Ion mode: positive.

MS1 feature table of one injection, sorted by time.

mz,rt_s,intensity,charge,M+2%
199.057,251,1.1e1,-,-
611.117,252,3.0e1,-,-
112.030,252,8.1e0,-,-
100.517,253,7.1e0,-,-
577.124,253,2.0e1,-,-
612.133,253,9.4e0,-,-
114.973,254,1.2e1,-,-
110.025,254,1.1e1,-,-
158.006,255,3.5e1,-,-
112.974,255,1.2e1,-,-
128.958,255,5.0e1,-,-
633.079,258,2.5e1,-,-
648.536,258,1.6e1,-,-
141.962,258,3.4e1,-,-
171.993,258,7.2e0,-,-
128.955,260,4.4e1,-,-
593.115,260,1.6e1,-,-
130.011,260,2.0e1,-,-
581.117,260,1.1e1,-,-
184.969,260,8.1e0,-,-
112.961,261,1.0e1,-,-
143.961,262,9.1e0,-,-
611.120,262,2.8e1,-,-
111.986,262,1.4e1,-,-
169.982,262,1.0e1,-,-
105.040,263,2.2e1,-,-
566.122,263,4.4e1,-,-
197.080,263,2.4e1,-,-
337.043,264,3.5e1,-,-
158.006,264,3.1e1,-,-
421.048,264,1.9e1,-,-
820.156,265,3.9e1,-,-
840.058,265,4.2e1,-,-
680.041,265,2.3e1,-,-
340.037,265,2.1e1,-,-
1273.195,265,1.9e1,-,-
678.540,266,1.4e1,-,-
579.126,267,3.4e1,-,-
112.022,267,1.3e1,-,-
182.970,267,1.1e1,-,-
117.967,267,9.1e0,-,-
130.973,268,5.0e1,-,-
100.513,269,1.1e1,-,-
737.018,269,2.3e1,3,-
158.008,270,3.4e1,-,-
653.093,271,2.4e1,-,-
682.112,271,1.8e1,-,-
597.128,272,1.3e1,-,-
566.123,272,1.1e1,-,-
279.161,272,4.2e1,-,-
141.964,273,3.3e1,-,-
169.984,273,1.0e1,-,-
186.956,274,3.3e1,-,-
128.956,274,4.1e1,-,-
758.152,274,2.1e1,-,-
159.965,274,1.2e1,-,-
236.932,274,8.1e0,-,-
111.024,276,3.3e1,-,-
788.151,276,2.7e1,-,-
102.022,277,2.1e1,-,-
581.111,277,3.0e1,-,-
163.138,277,2.0e1,-,-
582.127,277,1.3e1,-,-
577.114,279,2.8e1,-,-
539.188,279,2.4e1,-,-
559.140,279,1.8e1,-,-
112.021,279,1.1e1,-,-
137.065,279,2.7e1,-,-
359.134,279,2.2e1,-,-
158.004,280,3.9e1,-,-
102.018,280,1.6e1,-,-
115.971,281,1.2e1,-,-
143.045,281,8.1e0,-,-
540.213,281,2.8e1,-,-
360.139,281,2.2e1,-,-
156.968,281,1.4e1,-,-
595.124,282,5.3e1,-,-
464.096,283,5.8e1,-,-
171.994,283,1.0e1,-,-
316.035,283,2.0e1,-,-
169.984,283,9.1e0,-,-
110.021,284,1.4e1,-,-
595.134,285,5.7e1,-,-
128.956,285,4.9e1,-,-
114.973,285,1.1e1,-,-
143.044,286,9.8e0,-,-
111.988,286,1.8e1,-,-
626.247,287,1.5e1,-,-
117.942,287,8.1e0,-,-
577.117,288,4.6e1,-,-
102.024,288,1.9e1,-,-
100.515,288,1.2e1,-,-
112.020,288,1.8e1,-,-
856.089,291,4.3e1,1,-
679.057,291,2.3e1,-,-
110.024,291,1.3e1,-,-
813.112,292,3.8e1,-,-
1626.264,292,2.4e1,-,-
1293.253,292,2.3e1,-,-
413.044,292,4.2e1,2,-
1594.217,292,3.9e1,-,-
565.122,292,1.1e1,-,-
1595.188,293,4.4e1,1,-
102.012,293,9.4e0,-,-
114.973,293,1.2e1,-,-
385.109,294,4.7e1,-,-
128.956,294,4.5e1,-,-
158.005,294,3.3e1,-,-
130.010,295,1.6e1,-,-
207.066,296,3.0e1,-,-
116.975,296,7.2e0,-,-
186.960,296,2.7e1,-,-
595.135,297,4.3e1,-,-
355.108,298,2.3e1,-,-
347.066,299,3.4e1,-,-
115.968,299,1.0e1,-,-
156.967,299,9.1e0,-,-
594.229,300,2.1e1,-,-
145.926,300,7.1e0,-,-
112.963,300,1.5e1,-,-
130.970,301,5.7e1,-,-
141.964,301,3.4e1,-,-
111.990,301,1.9e1,-,-
100.514,301,1.1e1,-,-
569.288,302,2.8e1,-,-
642.160,302,2.6e1,-,-
738.035,302,1.7e1,-,-
110.022,302,1.4e1,-,-
655.144,303,6.1e1,-,-
102.020,303,2.1e1,-,-
559.136,303,9.1e0,-,-
341.122,304,8.7e0,-,-
130.009,305,1.3e1,-,-
236.933,305,9.1e0,-,-
347.062,305,5.2e1,-,-
143.044,305,9.7e0,-,-
317.020,306,4.7e1,-,-
447.166,306,4.1e1,-,-
186.961,306,3.1e1,-,-
351.065,306,1.4e1,-,-
463.142,306,1.3e1,-,-
425.180,306,1.2e1,-,-
127.047,306,1.2e1,-,-
177.057,307,1.3e1,-,-
551.154,307,1.2e1,-,-
569.154,308,4.9e1,-,-
787.141,308,3.0e1,-,-
112.022,308,2.3e1,-,-
156.973,309,9.7e0,-,-
115.971,309,1.2e1,-,-
639.151,311,6.1e1,1,-
130.972,311,5.5e1,-,-
145.928,311,1.0e1,-,-
128.957,312,4.3e1,-,-
182.970,312,1.4e1,-,-
208.945,312,8.1e0,-,-
100.512,313,1.1e1,-,-
143.960,313,1.1e1,-,-
158.004,313,3.9e1,-,-
263.969,315,2.1e1,-,-
130.013,315,2.0e1,-,-
100.516,315,1.0e1,-,-
891.121,316,2.6e1,-,-
139.987,316,8.0e0,-,-
141.964,317,3.4e1,-,-
114.973,317,1.2e1,-,-
452.000,317,7.7e0,-,-
330.065,318,1.7e1,-,-
541.078,318,1.6e1,-,-
522.216,318,4.1e1,-,-
1007.159,318,2.7e1,-,-
523.228,318,1.5e1,-,-
1017.178,318,1.5e1,-,-
145.938,318,1.1e1,-,-
605.035,319,2.0e1,-,-
792.546,319,1.0e1,-,-
830.126,319,2.1e1,-,-
115.968,319,1.2e1,-,-
100.517,321,1.1e1,-,-
154.981,322,1.5e1,-,-
171.994,323,9.5e0,-,-
836.198,323,1.2e1,-,-
130.970,324,5.5e1,-,-
114.976,324,1.2e1,-,-
158.005,325,4.2e1,-,-
112.020,325,2.3e1,-,-
100.514,325,1.1e1,-,-
128.959,327,4.6e1,-,-
139.986,327,1.2e1,-,-
565.125,327,9.1e0,-,-
659.155,328,4.7e1,-,-
145.936,328,1.3e1,-,-
186.956,328,4.0e1,-,-
112.972,329,1.3e1,-,-
117.942,329,7.4e0,-,-
111.021,329,3.9e1,-,-
175.144,329,1.8e1,-,-
169.976,329,1.2e1,-,-
269.180,329,7.3e0,-,-
241.878,330,1.2e1,-,-
